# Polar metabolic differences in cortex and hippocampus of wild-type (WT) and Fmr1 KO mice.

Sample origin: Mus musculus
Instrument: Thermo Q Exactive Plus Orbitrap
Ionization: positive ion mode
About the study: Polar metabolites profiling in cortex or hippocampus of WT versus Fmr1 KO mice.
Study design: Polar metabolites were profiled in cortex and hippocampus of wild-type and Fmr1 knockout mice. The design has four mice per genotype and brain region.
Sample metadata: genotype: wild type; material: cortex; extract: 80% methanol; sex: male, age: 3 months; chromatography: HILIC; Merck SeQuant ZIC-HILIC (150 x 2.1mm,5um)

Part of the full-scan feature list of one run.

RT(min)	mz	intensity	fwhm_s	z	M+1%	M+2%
15.89	212.105	4.7e4	29	-	-	-
15.89	86.006	4.6e4	35	-	-	-
15.92	840.449	7.7e4	29	-	-	-
15.94	840.401	6.6e4	16	-	-	-
15.94	137.046	4.8e4	34	-	-	-
15.97	884.893	6.0e4	23	-	-	-
15.97	243.185	4.5e4	37	-	-	-
15.99	101.108	4.1e4	9	-	-	-
16.02	988.936	1.1e5	9	-	-	-
16.02	216.158	5.9e4	18	-	-	-
16.04	222.112	4.4e4	9	-	-	-
16.07	988.351	9.3e4	19	-	-	-
16.07	124.076	5.0e4	48	-	-	-
16.07	288.955	4.2e4	18	-	-	-
16.07	136.076	4.0e4	20	-	-	-
16.09	120.081	4.7e4	19	-	-	-
16.09	175.131	4.6e4	77	-	-	-
16.09	119.040	3.6e4	6	-	-	-
16.11	186.185	4.4e4	18	-	-	-
16.11	118.091	4.3e4	10	-	-	-
16.14	311.944	4.0e4	12	-	-	-
16.16	884.947	6.6e4	7	-	-	-
16.19	98.072	4.1e4	13	-	-	-
16.19	180.138	3.8e4	9	-	-	-
16.19	79.022	3.6e4	13	-	-	-
16.21	309.094	4.5e4	18	-	-	-
16.21	118.090	4.2e4	13	-	-	-
16.26	212.087	5.3e4	12	-	-	-
16.26	97.065	4.8e4	56	-	-	-
16.26	155.990	4.7e4	12	-	-	-
16.26	140.011	4.2e4	22	-	-	-
16.26	166.123	3.8e4	18	-	-	-
